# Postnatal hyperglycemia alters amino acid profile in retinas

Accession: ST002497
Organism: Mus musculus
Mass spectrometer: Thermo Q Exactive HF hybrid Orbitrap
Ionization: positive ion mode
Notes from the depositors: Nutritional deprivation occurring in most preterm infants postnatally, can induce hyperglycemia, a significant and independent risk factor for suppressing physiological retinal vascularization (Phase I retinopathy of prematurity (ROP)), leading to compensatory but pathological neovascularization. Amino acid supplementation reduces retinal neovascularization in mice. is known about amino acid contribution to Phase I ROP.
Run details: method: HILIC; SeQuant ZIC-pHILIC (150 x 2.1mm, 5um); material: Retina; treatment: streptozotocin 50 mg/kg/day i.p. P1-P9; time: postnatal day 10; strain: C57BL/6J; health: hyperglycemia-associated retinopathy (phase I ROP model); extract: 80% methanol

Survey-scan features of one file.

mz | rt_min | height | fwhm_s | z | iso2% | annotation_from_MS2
171.149 | 0.16 | 1.2e6 | 17 | 1 | - |
144.982 | 0.22 | 2.1e6 | 147 | - | - |
146.980 | 0.22 | 9.3e5 | 145 | - | - |
128.954 | 1.35 | 1.2e6 | 128 | - | - |
98.072 | 1.63 | 8.6e5 | 6 | - | - |
102.128 | 2.19 | 5.0e5 | 154 | - | - |
234.077 | 2.26 | 9.5e5 | 118 | 1 | 3 |
836.544 | 2.39 | 7.2e5 | 12 | 1 | 11 | PS 40:6, C46H78NO10P [M+H]+
904.592 | 2.39 | 5.2e5 | 12 | 1 | 24 |
792.554 | 2.42 | 1.5e6 | 18 | 1 | 13 | C45H79NO8P+
768.554 | 2.42 | 7.1e5 | 20 | 1 | - |
566.551 | 2.42 | 5.4e5 | 13 | 1 | 7 |
834.601 | 2.45 | 3.6e6 | 18 | 1 | 14 | PC 40:6, C48H84NO8P [M+H]+
788.617 | 2.45 | 2.5e6 | 19 | 1 | 12 | PC 36:1, C44H86NO8P [M+H]+
764.523 | 2.45 | 7.8e5 | 20 | 1 | 19 |
763.605 | 2.45 | 5.9e5 | 20 | - | - |
832.585 | 2.45 | 5.7e5 | 17 | 1 | - |
748.528 | 2.45 | 5.7e5 | 20 | 1 | - |
878.570 | 2.45 | 5.1e5 | 18 | 1 | 19 |
734.570 | 2.50 | 1.1e7 | 20 | 1 | 10 |
371.315 | 2.50 | 6.3e6 | 16 | 1 | 3 |
388.342 | 2.50 | 6.0e6 | 16 | 1 | 2 | C22H46NO4+
806.570 | 2.50 | 4.2e6 | 17 | 1 | 22 | PC 38:6, C46H80NO8P [M+H]+
810.601 | 2.50 | 2.4e6 | 19 | 1 | 12 | PC 38:4, C46H84NO8P [M+H]+
786.601 | 2.50 | 1.6e6 | 19 | 1 | - |
760.585 | 2.53 | 1.4e7 | 19 | 1 | 9 | PC 34:1, C42H82NO8P [M+H]+
732.554 | 2.53 | 5.7e6 | 19 | 1 | - |
706.539 | 2.53 | 3.8e6 | 19 | 1 | 9 | PC 30:0, C38H76NO8P [M+H]+
782.570 | 2.53 | 2.6e6 | 19 | 1 | 22 |
758.570 | 2.53 | 2.2e6 | 19 | 1 | - |
730.539 | 2.53 | 4.8e5 | 19 | 1 | - |
338.341 | 2.56 | 1.2e6 | 20 | 1 | - |
399.251 | 2.56 | 9.4e5 | 17 | 1 | - | C18H40O7P+
300.199 | 2.56 | 7.6e5 | 15 | 2 | - |
328.321 | 2.62 | 1.4e7 | 19 | 1 | 2 |
174.128 | 2.62 | 1.0e6 | 23 | 1 | - | 2,2,4-Trimethyl-1,2-dihydroquinoline, C12H15N [M+H]+
376.259 | 2.62 | 8.3e5 | 17 | 1 | - |
550.233 | 2.62 | 5.0e5 | 17 | 1 | - |
393.286 | 2.65 | 3.9e6 | 17 | 1 | 2 |
300.290 | 2.65 | 3.3e6 | 17 | 1 | - |
293.191 | 2.65 | 6.4e5 | 15 | 2 | - |
259.190 | 2.68 | 1.0e6 | 13 | 1 | - |
307.217 | 2.68 | 6.5e5 | 17 | 1 | - |
279.232 | 2.68 | 5.9e5 | 15 | 1 | - |
121.065 | 2.70 | 1.1e6 | 15 | 1 | - | C8H9O+
404.207 | 2.73 | 5.9e7 | 15 | 1 | 3 | C22H30NO6+
387.180 | 2.73 | 3.6e7 | 15 | 1 | 3 | C22H27O6+
267.123 | 2.73 | 2.8e6 | 15 | 1 | - | C14H19O5+
105.070 | 2.73 | 2.2e6 | 16 | 1 | - | C8H9+
430.203 | 2.73 | 9.0e5 | 15 | 1 | - |
236.113 | 2.73 | 6.9e5 | 10 | - | - |
311.185 | 2.73 | 6.8e5 | 12 | 1 | - |
442.337 | 2.73 | 5.2e5 | 15 | 1 | - |
508.181 | 2.73 | 5.2e5 | 15 | 1 | - |
243.183 | 2.75 | 3.0e6 | 16 | 2 | - |
316.212 | 2.78 | 4.4e6 | 13 | 1 | - |
300.159 | 2.78 | 2.8e6 | 14 | 1 | - |
215.158 | 2.78 | 8.8e5 | 13 | 1 | - |
384.296 | 2.78 | 8.7e5 | 11 | 1 | - |
206.067 | 2.78 | 6.6e5 | 13 | - | - |
241.173 | 2.78 | 5.0e5 | 16 | 1 | - |
199.180 | 2.86 | 5.0e6 | 13 | 1 | - | C11H23N2O+
331.205 | 2.86 | 1.9e6 | 13 | 1 | 4 | C16H31N2O3S+
272.131 | 2.86 | 7.2e5 | 12 | 1 | - |
309.227 | 2.86 | 5.6e5 | 12 | 1 | - |
326.253 | 2.86 | 5.6e5 | 12 | 1 | - |
203.121 | 2.86 | 5.2e5 | 11 | - | - |
229.137 | 2.89 | 2.8e7 | 14 | 1 | 4 | C11H21N2OS+
88.022 | 2.89 | 5.5e5 | 15 | - | - |
225.196 | 2.91 | 2.0e7 | 16 | 1 | 1 | Dicyclohexylurea, C13H24N2O [M+H]+
187.126 | 2.91 | 1.3e7 | 12 | 1 | 3 |
178.035 | 2.91 | 1.0e6 | 10 | 1 | 8 |
251.185 | 2.94 | 1.4e6 | 11 | 1 | - |
220.046 | 2.94 | 1.3e6 | 11 | 1 | 7 |
230.084 | 2.97 | 4.3e6 | 10 | 1 | 3 |
88.076 | 2.97 | 1.4e6 | 15 | 1 | - |
238.099 | 2.99 | 5.5e5 | 14 | 1 | 26 |
213.159 | 3.01 | 7.3e7 | 12 | 1 | - |
171.149 | 3.01 | 3.9e7 | 12 | 1 | - |
217.100 | 3.03 | 9.7e5 | 11 | 1 | - | C9H17N2O2S+
175.090 | 3.05 | 1.0e6 | 9 | 1 | 3 |
208.133 | 3.08 | 1.5e6 | 9 | 1 | - | C12H18NO2+
244.190 | 3.08 | 1.0e6 | 10 | 1 | - | C13H26NO3+
221.074 | 3.10 | 2.6e6 | 12 | 1 | 3 | 2-(4-Morpholinyl)benzothiazole, C11H12N2OS [M+H]+
173.111 | 3.10 | 8.7e5 | 11 | - | - |
214.089 | 3.12 | 1.8e6 | 8 | 1 | 3 |
193.143 | 3.12 | 1.3e6 | 10 | 1 | - | C9H21O4+
195.124 | 3.12 | 1.1e6 | 6 | 1 | 7 | C9H15N4O+
180.102 | 3.17 | 1.6e6 | 9 | 1 | - | C10H14NO2+
190.090 | 3.17 | 1.2e6 | 9 | 1 | 3 | C8H16NO2S+
128.107 | 3.17 | 1.0e6 | 9 | 1 | - | C7H14NO+
201.123 | 3.17 | 9.5e5 | 9 | 1 | 3 |
157.134 | 3.22 | 4.6e6 | 10 | 1 | - | C8H17N2O+
156.138 | 3.22 | 4.4e6 | 10 | 1 | 7 |
159.113 | 3.25 | 2.0e6 | 11 | 1 | - | C7H15N2O2+
300.202 | 3.25 | 8.5e5 | 8 | 1 | - |
187.144 | 3.27 | 2.2e6 | 9 | 1 | - |
194.118 | 3.27 | 1.9e6 | 9 | - | - | C11H16NO2+
161.074 | 3.27 | 1.3e6 | 9 | 1 | 2 |
199.108 | 3.27 | 8.4e5 | 8 | - | - |
265.164 | 3.27 | 6.6e5 | 7 | 1 | - |
278.105 | 3.27 | 5.8e5 | 7 | - | - |
222.112 | 3.27 | 5.6e5 | 7 | - | - |
218.084 | 3.27 | 4.9e5 | 7 | - | - |
176.074 | 3.29 | 1.2e7 | 8 | 1 | 4 | C7H14NO2S+
192.159 | 3.29 | 5.6e6 | 9 | 1 | - | Triisopropanolamine, C9H21NO3 [M+H]+
302.196 | 3.29 | 3.7e6 | 6 | 1 | - |
251.139 | 3.29 | 2.2e6 | 6 | 1 | - | C13H19N2O3+
239.149 | 3.29 | 1.3e6 | 6 | 1 | - |
256.175 | 3.29 | 1.2e6 | 6 | 1 | 3 |
332.243 | 3.29 | 9.2e5 | 8 | 1 | - |
239.139 | 3.29 | 8.6e5 | 10 | 1 | - |
208.097 | 3.29 | 8.0e5 | 6 | 1 | - |
238.107 | 3.29 | 6.2e5 | 6 | - | - |
348.134 | 3.29 | 5.0e5 | 6 | 1 | - |
117.103 | 3.38 | 1.8e6 | 16 | 1 | - |
195.123 | 3.38 | 7.3e5 | 20 | 1 | - |
138.091 | 3.45 | 2.1e6 | 22 | 1 | - | C8H12NO+
143.118 | 3.51 | 4.7e6 | 16 | 1 | - |
145.097 | 3.51 | 1.7e6 | 17 | 1 | - |
114.092 | 3.51 | 1.7e6 | 18 | 1 | - |
128.954 | 3.51 | 9.3e5 | 59 | - | - |
174.112 | 3.51 | 5.5e5 | 17 | 1 | - |
162.058 | 3.60 | 4.6e6 | 39 | 1 | 4 | C6H12NO2S+
181.026 | 3.60 | 1.2e6 | 16 | 1 | - |
198.052 | 3.62 | 1.0e6 | 16 | 1 | - |
174.022 | 4.08 | 7.5e5 | 30 | 1 | - |
144.982 | 4.10 | 5.3e6 | 26 | 1 | 46 |
86.061 | 4.10 | 4.9e5 | 18 | - | - |
298.097 | 4.17 | 6.7e6 | 29 | 1 | 4 |
192.069 | 4.17 | 1.3e6 | 30 | - | - | C7H14NO3S+
123.080 | 4.17 | 5.0e5 | 4 | - | - |
100.076 | 4.19 | 5.0e5 | 46 | - | - |
131.082 | 4.21 | 8.6e6 | 18 | 1 | - |
88.076 | 4.21 | 1.9e6 | 16 | 1 | 4 |
127.050 | 4.23 | 6.2e5 | 37 | - | - |
89.072 | 4.26 | 3.1e6 | 17 | - | - |
159.113 | 4.26 | 2.5e6 | 22 | 1 | - |
123.081 | 4.26 | 1.3e6 | 4 | - | - |
123.030 | 4.28 | 2.6e6 | 7 | - | - |
79.022 | 4.35 | 9.9e5 | 17 | - | - |
123.080 | 4.37 | 4.7e6 | 17 | 1 | - |
164.082 | 4.39 | 1.9e6 | 21 | 1 | - | C8H10N3O+
80.050 | 4.39 | 6.7e5 | 16 | - | - |
124.053 | 4.41 | 3.1e6 | 21 | 1 | - |
119.061 | 4.41 | 1.2e6 | 21 | 1 | - |
123.055 | 4.43 | 4.4e8 | 21 | 1 | - |
123.031 | 4.50 | 3.5e6 | 8 | 1 | - |
123.080 | 4.61 | 1.5e6 | 5 | - | - |
130.086 | 4.63 | 9.5e5 | 21 | - | - | C6H12NO2+
123.080 | 4.67 | 8.2e5 | 5 | - | - |
153.066 | 4.69 | 5.3e6 | 25 | 1 | - |
148.043 | 4.76 | 8.4e6 | 27 | 1 | 4 |
250.093 | 4.76 | 2.2e6 | 21 | 1 | 1 | C10H12N5O3+
152.050 | 4.76 | 7.6e5 | 23 | - | - |
176.037 | 4.87 | 1.4e6 | 25 | 1 | 3 |
246.170 | 4.89 | 7.6e6 | 37 | 1 | - |
202.180 | 4.98 | 6.4e6 | 30 | 1 | - |
226.053 | 5.14 | 6.5e5 | 25 | - | - |
234.077 | 5.21 | 1.5e6 | 95 | - | - |
146.027 | 5.21 | 8.9e5 | 27 | 1 | 3 |
113.035 | 5.31 | 7.2e5 | 32 | - | - |
229.155 | 5.43 | 4.9e5 | 31 | 1 | - |
116.071 | 5.54 | 6.1e5 | 18 | 1 | - |
224.092 | 5.59 | 4.9e5 | 24 | 1 | - |
232.154 | 5.61 | 1.6e7 | 26 | 1 | - |
272.096 | 5.76 | 5.1e5 | 17 | 2 | - |
479.192 | 5.79 | 1.3e6 | 26 | 1 | 5 |
268.103 | 5.81 | 2.7e8 | 25 | 1 | 1 |
290.086 | 5.81 | 8.8e5 | 18 | 1 | - |
372.077 | 5.81 | 5.1e5 | 35 | - | - |
269.102 | 5.83 | 3.2e6 | 26 | - | - |
268.183 | 5.85 | 2.0e6 | 25 | 1 | - |
276.180 | 5.85 | 1.6e6 | 25 | - | - | CAR 6:0;O, C13H25NO5 [M+H]+
268.181 | 5.94 | 1.2e6 | 5 | 1 | - |
191.048 | 5.94 | 7.9e5 | 26 | 1 | - |
134.027 | 6.01 | 2.2e7 | 21 | 1 | 4 |
88.022 | 6.01 | 4.1e6 | 21 | 1 | 4 |
138.034 | 6.03 | 1.9e6 | 19 | - | - |
150.112 | 6.05 | 1.4e6 | 13 | 1 | - |
220.118 | 6.13 | 4.8e7 | 22 | 1 | 1 |
202.107 | 6.13 | 7.1e5 | 19 | 1 | - |
242.100 | 6.15 | 6.0e6 | 19 | 1 | 1 |
136.062 | 6.17 | 4.0e7 | 21 | 1 | - |
137.059 | 6.17 | 6.4e5 | 13 | 1 | - |
126.066 | 6.17 | 6.1e5 | 19 | - | - |
166.072 | 6.42 | 7.8e6 | 18 | 1 | - | 7-MeG, C6H7N5O [M+H]+
146.081 | 6.42 | 7.6e5 | 22 | 1 | - |
114.088 | 6.42 | 5.4e5 | 9 | - | - |
90.056 | 6.44 | 6.6e5 | 21 | - | - |
114.066 | 6.46 | 5.5e7 | 17 | 1 | - |
218.138 | 6.46 | 1.8e7 | 22 | 1 | - |
115.063 | 6.46 | 6.0e5 | 16 | - | - |
227.125 | 6.46 | 5.3e5 | 11 | 1 | - |
114.088 | 6.51 | 5.3e5 | 11 | 1 | - |
234.077 | 6.56 | 3.4e6 | 21 | 1 | 3 |
104.071 | 6.56 | 1.7e6 | 37 | 1 | - |
132.066 | 6.58 | 2.6e6 | 36 | 1 | - |
171.113 | 6.58 | 1.2e6 | 60 | - | - | C8H15N2O2+
142.069 | 6.58 | 1.1e6 | 18 | - | - |
180.032 | 6.58 | 5.6e5 | 15 | - | - |
113.035 | 6.64 | 4.4e6 | 15 | 1 | - |
245.077 | 6.64 | 2.5e6 | 15 | 1 | - |
267.058 | 6.64 | 6.8e5 | 14 | 1 | - |
141.066 | 6.66 | 1.9e7 | 18 | - | - |
212.095 | 6.66 | 1.3e7 | 30 | 1 | 3 |
241.154 | 6.66 | 5.6e6 | 18 | 1 | - |
115.087 | 6.66 | 2.7e6 | 12 | 1 | - |
95.061 | 6.66 | 1.8e6 | 19 | 1 | - |
114.055 | 6.66 | 1.6e6 | 18 | 1 | - |
298.114 | 6.66 | 6.5e5 | 18 | 1 | - |
166.046 | 6.66 | 5.9e5 | 23 | - | - |
166.049 | 6.69 | 5.6e5 | 6 | - | - |
229.154 | 6.72 | 2.5e6 | 19 | 1 | - | C11H21N2O3+
107.050 | 6.72 | 5.1e5 | 20 | - | - |
137.016 | 6.74 | 1.6e6 | 9 | - | - |
137.074 | 6.74 | 1.2e6 | 9 | - | - |
166.124 | 6.76 | 1.4e6 | 17 | 1 | - |
207.113 | 6.76 | 5.7e5 | 16 | 1 | - |
149.060 | 6.76 | 5.4e5 | 20 | 1 | - |
166.086 | 6.79 | 1.6e8 | 18 | 1 | - |
120.081 | 6.79 | 4.3e7 | 20 | 1 | - |
129.105 | 6.79 | 4.5e6 | 18 | - | - |
103.055 | 6.79 | 3.3e6 | 18 | 1 | - |
144.081 | 6.79 | 5.8e5 | 18 | 1 | - |
176.113 | 6.81 | 2.1e7 | 19 | - | - |
137.016 | 6.81 | 3.6e6 | 8 | 1 | - |
200.054 | 6.81 | 1.4e6 | 32 | 1 | - |
175.110 | 6.81 | 1.3e6 | 16 | - | - |
118.065 | 6.81 | 1.0e6 | 18 | 1 | - |
131.049 | 6.81 | 5.8e5 | 18 | 1 | - |
302.124 | 6.84 | 3.5e7 | 15 | 1 | 1 |
159.028 | 6.84 | 2.3e7 | 32 | 1 | - |
312.152 | 6.84 | 4.1e6 | 14 | 1 | - |
166.126 | 6.84 | 1.3e6 | 13 | 1 | - |
137.017 | 6.87 | 4.9e6 | 10 | 1 | - |
137.075 | 6.91 | 4.9e6 | 11 | 1 | - |
137.133 | 6.91 | 6.3e5 | 7 | - | - |
162.076 | 6.91 | 5.7e5 | 24 | - | - |
137.046 | 6.94 | 4.5e8 | 21 | 1 | - |
295.066 | 6.94 | 1.9e7 | 22 | 1 | - |
178.072 | 6.94 | 1.6e6 | 21 | 1 | - |
110.035 | 6.94 | 7.1e5 | 21 | - | - |
273.084 | 6.96 | 1.4e7 | 18 | 1 | - | C10H9N8O2+
138.043 | 6.96 | 6.5e6 | 17 | 1 | - |
154.072 | 6.96 | 1.8e6 | 21 | 1 | - |
175.002 | 6.96 | 1.5e6 | 29 | 1 | - |
119.036 | 6.96 | 5.4e5 | 21 | - | - |
137.016 | 7.03 | 4.6e6 | 12 | - | - |
364.136 | 7.03 | 1.3e6 | 13 | 1 | - |
240.109 | 7.03 | 8.2e5 | 22 | 1 | 4 |
137.076 | 7.07 | 6.7e5 | 5 | - | - |
181.009 | 7.09 | 7.4e5 | 15 | - | - |
137.075 | 7.11 | 1.0e6 | 9 | - | - |
112.051 | 7.13 | 6.0e6 | 17 | 1 | - |
228.098 | 7.13 | 2.6e6 | 14 | 1 | - | C9H14N3O4+
206.102 | 7.15 | 5.7e5 | 13 | 1 | - |
268.140 | 7.17 | 2.7e6 | 13 | 1 | 1 | C11H18N5O3+
268.104 | 7.20 | 1.8e6 | 5 | - | - |
114.067 | 7.20 | 7.0e5 | 5 | - | - |
262.165 | 7.24 | 4.2e6 | 20 | 1 | 1 | CAR 5:0;O, C12H23NO5 [M+H]+
427.108 | 7.33 | 6.5e5 | 12 | 1 | - |
144.102 | 7.35 | 7.9e5 | 29 | - | - |
132.075 | 7.35 | 5.6e5 | 8 | 1 | - |
132.102 | 7.38 | 5.5e7 | 20 | 1 | - |
121.072 | 7.40 | 2.6e7 | 16 | 1 | - |
102.067 | 7.40 | 4.9e6 | 18 | 1 | - |
219.097 | 7.40 | 8.4e5 | 18 | 1 | - |
132.074 | 7.45 | 5.5e5 | 15 | - | - |
204.174 | 7.47 | 1.3e6 | 8 | - | - |
198.087 | 7.47 | 5.2e5 | 18 | 1 | - |
137.016 | 7.54 | 1.3e6 | 6 | 1 | - |
137.074 | 7.54 | 9.7e5 | 13 | - | - |
190.082 | 7.54 | 6.9e5 | 10 | - | - |
269.166 | 7.56 | 6.9e5 | 7 | - | - |
162.038 | 7.59 | 5.3e5 | 17 | - | - |
204.123 | 7.61 | 4.3e8 | 17 | 1 | 1 |
130.050 | 7.61 | 1.3e7 | 14 | 1 | 1 |
85.029 | 7.61 | 2.9e6 | 17 | 1 | - |
205.120 | 7.61 | 1.1e6 | 17 | - | - |
269.007 | 7.61 | 9.8e5 | 7 | 1 | - |
171.076 | 7.61 | 9.2e5 | 12 | - | - | C7H11N2O3+
269.088 | 7.64 | 1.4e8 | 17 | 1 | 1 |
537.169 | 7.64 | 1.1e7 | 18 | 1 | 4 | C20H25N8O10+
204.176 | 7.64 | 3.3e6 | 12 | 1 | - |
178.072 | 7.64 | 8.1e5 | 15 | - | - |
137.046 | 7.65 | 2.2e8 | 18 | 1 | - |
162.076 | 7.65 | 7.3e7 | 14 | 1 | 1 |
430.157 | 7.65 | 6.0e6 | 12 | 1 | 2 |
84.045 | 7.65 | 3.1e6 | 12 | 1 | - |
138.043 | 7.65 | 2.6e6 | 17 | 1 | - |
116.071 | 7.65 | 2.4e6 | 12 | 1 | - |
145.049 | 7.65 | 1.6e6 | 12 | 1 | - |
270.085 | 7.65 | 1.5e6 | 17 | - | - |
110.035 | 7.65 | 7.3e5 | 17 | - | - |
141.066 | 7.65 | 5.5e5 | 11 | - | - |
204.174 | 7.68 | 1.8e6 | 11 | 1 | - |
118.109 | 7.68 | 1.2e6 | 5 | - | - |
269.009 | 7.68 | 1.0e6 | 17 | - | - |
137.017 | 7.70 | 2.3e6 | 16 | - | - |
118.063 | 7.70 | 2.1e6 | 6 | - | - |
112.051 | 7.75 | 6.5e5 | 20 | - | - |
559.151 | 7.77 | 6.9e6 | 30 | 1 | 4 |
400.182 | 7.77 | 3.3e6 | 17 | 1 | 2 |
407.200 | 7.77 | 1.0e6 | 14 | 1 | - |
118.109 | 7.79 | 5.0e6 | 19 | 1 | - |
139.119 | 7.81 | 1.6e7 | 17 | - | - |
86.097 | 7.81 | 1.1e7 | 17 | 1 | 1 |
235.165 | 7.81 | 1.5e6 | 13 | - | - |
88.076 | 7.84 | 1.0e7 | 16 | 1 | - |
189.087 | 7.84 | 5.0e6 | 14 | 1 | - | Aceglutamide, C7H12N2O4 [M+H]+
92.111 | 7.84 | 4.4e6 | 16 | - | - |
332.096 | 7.84 | 5.1e5 | 24 | 1 | - |
118.086 | 7.86 | 5.0e8 | 19 | 1 | - |
119.083 | 7.86 | 1.3e6 | 19 | 1 | - |
291.070 | 7.88 | 9.1e6 | 17 | 1 | 1 |
248.149 | 7.91 | 1.1e7 | 18 | 1 | - | CAR 4:0;O, C11H21NO5 [M+H]+
307.043 | 7.91 | 8.9e5 | 19 | 1 | 9 |
118.064 | 7.94 | 3.1e6 | 6 | 1 | - |
473.178 | 7.94 | 1.6e6 | 16 | 1 | 5 |
118.063 | 7.96 | 4.7e6 | 13 | 1 | - |
150.025 | 7.99 | 1.1e6 | 13 | - | - |
118.064 | 8.02 | 1.8e6 | 9 | - | - |
118.110 | 8.02 | 1.8e6 | 9 | - | - |
150.092 | 8.04 | 1.1e6 | 11 | 1 | 4 |
148.060 | 8.04 | 8.4e5 | 16 | - | - |
164.092 | 8.04 | 6.3e5 | 14 | - | - |
139.050 | 8.06 | 4.2e7 | 16 | 1 | - |
150.058 | 8.09 | 1.1e8 | 16 | 1 | 5 |
133.032 | 8.09 | 1.6e7 | 16 | 1 | 3 |
104.053 | 8.09 | 4.4e6 | 16 | 1 | 3 |
151.058 | 8.09 | 6.4e5 | 16 | - | - |
205.097 | 8.11 | 1.0e8 | 17 | 1 | - |
188.070 | 8.11 | 4.4e7 | 17 | 1 | - |
156.072 | 8.11 | 2.7e7 | 16 | - | - |
227.079 | 8.11 | 4.5e6 | 19 | 1 | - |
409.187 | 8.11 | 4.2e6 | 14 | 1 | 2 | C22H25N4O4+
146.060 | 8.11 | 2.3e6 | 15 | 1 | - |
144.081 | 8.11 | 1.1e6 | 15 | 1 | - |
155.069 | 8.11 | 9.5e5 | 14 | - | - |
158.068 | 8.11 | 8.6e5 | 14 | - | - |
102.055 | 8.11 | 8.5e5 | 16 | - | - |
109.064 | 8.11 | 7.9e5 | 16 | - | - |
121.040 | 8.11 | 7.2e5 | 14 | - | - |
206.094 | 8.11 | 5.6e5 | 15 | - | - |
129.066 | 8.11 | 5.0e5 | 17 | - | - |
243.053 | 8.11 | 5.0e5 | 15 | - | - |
159.092 | 8.13 | 1.4e6 | 15 | - | - | C10H11N2+
118.066 | 8.13 | 9.0e5 | 12 | - | - |
132.081 | 8.13 | 7.4e5 | 17 | 1 | - |
147.076 | 8.13 | 6.8e5 | 14 | 1 | - |
187.037 | 8.20 | 7.0e5 | 14 | 1 | - |
205.045 | 8.20 | 6.7e5 | 18 | - | - |
249.061 | 8.20 | 6.4e5 | 26 | - | - |
138.055 | 8.27 | 3.9e6 | 21 | 1 | - |
148.097 | 8.27 | 7.0e5 | 14 | 1 | - |
157.061 | 8.29 | 7.8e6 | 14 | 1 | - |
245.161 | 8.34 | 4.1e6 | 18 | 1 | - |
266.074 | 8.36 | 6.4e6 | 18 | 1 | 1 |
244.093 | 8.38 | 3.0e7 | 20 | 1 | 1 |
112.051 | 8.38 | 2.2e7 | 20 | 1 | - |
487.178 | 8.38 | 1.2e7 | 16 | 1 | 3 |
144.982 | 8.38 | 2.6e6 | 62 | 1 | 43 |
509.160 | 8.38 | 2.0e6 | 14 | 1 | 3 |
187.108 | 8.43 | 3.9e6 | 17 | 1 | - |
119.016 | 8.46 | 1.6e6 | 14 | 1 | 3 |
136.043 | 8.46 | 6.4e5 | 14 | - | - |
132.102 | 8.50 | 2.3e6 | 21 | 1 | - |
417.124 | 8.50 | 1.5e6 | 13 | 1 | 1 |
204.134 | 8.50 | 7.8e5 | 18 | 1 | - |
395.142 | 8.53 | 4.6e6 | 13 | 1 | 1 |
152.090 | 8.57 | 8.5e5 | 9 | 1 | - |
175.071 | 8.59 | 6.2e5 | 14 | 1 | - |
152.022 | 8.62 | 9.2e5 | 11 | 1 | - |
81.045 | 8.62 | 6.1e5 | 14 | 1 | - |
127.050 | 8.64 | 1.3e7 | 14 | 1 | - |
628.191 | 8.64 | 6.5e5 | 13 | - | - |
303.106 | 8.68 | 3.2e6 | 13 | 1 | - | C10H11N10O2+
255.120 | 8.68 | 4.8e5 | 17 | 1 | - |
152.057 | 8.70 | 9.6e7 | 20 | 1 | - |
174.039 | 8.70 | 1.2e7 | 24 | - | - |
325.088 | 8.70 | 4.8e6 | 20 | 1 | - |
627.187 | 8.70 | 3.4e6 | 13 | - | - |
153.054 | 8.70 | 1.7e6 | 19 | 1 | - |
217.118 | 8.70 | 6.7e5 | 17 | 1 | - |
196.020 | 8.70 | 5.1e5 | 19 | 1 | - |
104.071 | 8.72 | 2.6e7 | 15 | 1 | - |
105.074 | 8.72 | 1.1e6 | 13 | 1 | - |
190.012 | 8.72 | 8.1e5 | 26 | 1 | - |
281.135 | 8.74 | 1.0e6 | 12 | 1 | - | C11H17N6O3+
152.091 | 8.76 | 6.3e5 | 11 | - | - |
269.135 | 8.79 | 9.3e5 | 11 | 1 | - |
229.118 | 8.79 | 7.6e5 | 26 | 1 | - |
130.086 | 8.86 | 2.9e7 | 17 | 1 | - |
84.081 | 8.86 | 1.8e6 | 15 | 1 | - |
166.072 | 8.86 | 9.2e5 | 17 | 1 | - |
457.130 | 8.88 | 1.1e6 | 11 | 1 | - |
118.063 | 8.88 | 8.3e5 | 6 | - | - |
306.081 | 8.91 | 6.5e6 | 32 | 1 | - |
118.086 | 8.93 | 7.8e7 | 15 | 1 | - |
